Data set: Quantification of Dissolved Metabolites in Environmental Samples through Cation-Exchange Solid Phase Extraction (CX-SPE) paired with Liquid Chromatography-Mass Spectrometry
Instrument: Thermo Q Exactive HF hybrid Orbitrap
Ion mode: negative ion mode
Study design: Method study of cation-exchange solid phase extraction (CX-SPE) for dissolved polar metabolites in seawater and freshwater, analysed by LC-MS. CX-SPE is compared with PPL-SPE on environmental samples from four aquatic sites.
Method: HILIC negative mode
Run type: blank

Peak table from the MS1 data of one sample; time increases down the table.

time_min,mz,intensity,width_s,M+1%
1.12,164.057,3.9e4,20,-
1.13,79.956,1.7e5,13,-
1.13,379.138,3.7e4,27,-
1.13,421.170,3.6e4,69,-
1.15,300.980,3.9e4,18,-
1.16,100.960,4.3e4,38,-
1.18,117.055,4.8e4,86,-
1.18,339.904,3.7e4,14,-
1.19,167.053,1.0e5,5,-
1.19,471.944,6.7e4,6,-
1.19,285.271,4.3e4,85,-
1.21,132.019,3.7e4,8,-
1.21,134.054,3.7e4,15,-
1.23,61.998,8.1e4,62,-
1.23,227.166,4.9e4,11,-
1.23,94.992,4.6e4,12,-
1.24,378.146,5.3e4,61,-
1.27,61.017,1.6e5,11,-
1.27,158.035,3.5e4,7,-
1.29,122.035,2.7e5,7,-
1.29,325.185,2.3e5,133,-
1.29,339.200,1.3e5,121,-
1.29,167.053,1.2e5,23,-
1.29,212.236,5.2e4,23,-
1.29,207.088,4.6e4,11,-
1.29,178.073,4.1e4,5,-
1.29,154.061,3.8e4,8,-
1.29,252.100,3.5e4,6,-
1.30,67.029,2.2e5,9,-
1.30,311.169,2.2e5,407,-
1.30,69.008,2.0e5,9,-
1.30,108.019,1.9e5,9,-
1.30,104.024,1.2e5,6,-
1.30,107.037,1.1e5,11,-
1.30,152.046,1.1e5,8,-
1.30,76.987,1.0e5,9,-
1.30,98.035,1.0e5,8,-
1.30,76.003,9.7e4,8,-
1.30,84.019,8.7e4,9,-
1.30,227.161,5.2e4,10,-
1.30,227.105,4.9e4,9,-
1.30,93.028,4.4e4,21,-
1.30,137.054,4.4e4,5,-
1.30,94.004,4.2e4,18,-
1.30,176.094,3.7e4,11,-
1.30,96.019,3.6e4,9,-
1.30,147.056,3.6e4,9,-
1.30,222.970,3.6e4,23,-
1.30,134.046,3.6e4,11,-
1.32,61.116,1.4e5,20,-
1.34,265.148,6.7e4,73,-
1.35,61.017,2.6e5,11,-
1.35,269.249,4.2e4,15,-
1.37,251.096,9.8e4,4,-
1.37,212.016,6.5e4,19,-
1.38,61.002,1.1e5,12,-
1.38,61.028,4.8e4,4,-
1.38,235.954,4.6e4,14,-
1.38,261.114,3.8e4,20,-
1.40,293.176,1.2e5,35,-
1.40,380.881,5.9e4,5,-
1.40,239.129,5.7e4,8,-
1.41,326.870,1.1e5,5,-
1.41,324.873,6.3e4,7,-
1.41,168.989,5.8e4,5,-
1.41,328.868,5.1e4,5,-
1.41,115.050,4.8e4,28,-
1.43,274.975,9.1e4,5,-
1.43,272.977,8.9e4,6,-
1.46,229.063,7.6e4,11,-
1.46,227.154,4.5e4,8,-
1.46,305.082,4.3e4,11,-
1.48,334.875,1.0e5,6,-
1.48,212.892,6.4e4,7,-
1.48,214.889,5.0e4,8,-
1.48,61.004,4.6e4,18,-
1.48,300.980,3.7e4,25,-
1.49,256.965,9.9e4,6,-
1.49,207.066,6.3e4,6,-
1.49,185.154,6.1e4,15,-
1.49,339.905,5.0e4,9,-
1.49,332.878,4.9e4,4,-
1.49,162.982,4.2e4,8,-
1.49,118.992,3.9e4,8,-
1.51,93.008,2.1e5,4,-
1.51,254.967,1.2e5,5,-
1.51,140.046,8.4e4,10,-
1.51,179.057,6.3e4,11,-
1.51,253.145,6.2e4,6,-
1.51,239.060,5.8e4,10,-
1.51,384.791,5.7e4,6,-
1.51,336.873,5.3e4,8,-
1.51,230.105,4.9e4,10,-
1.51,213.150,4.6e4,10,-
1.51,300.791,4.5e4,7,-
1.51,338.870,4.3e4,8,-
1.52,361.045,1.1e5,8,-
1.52,363.043,8.8e4,8,-
1.52,302.789,8.6e4,9,-
1.52,386.789,8.0e4,7,-
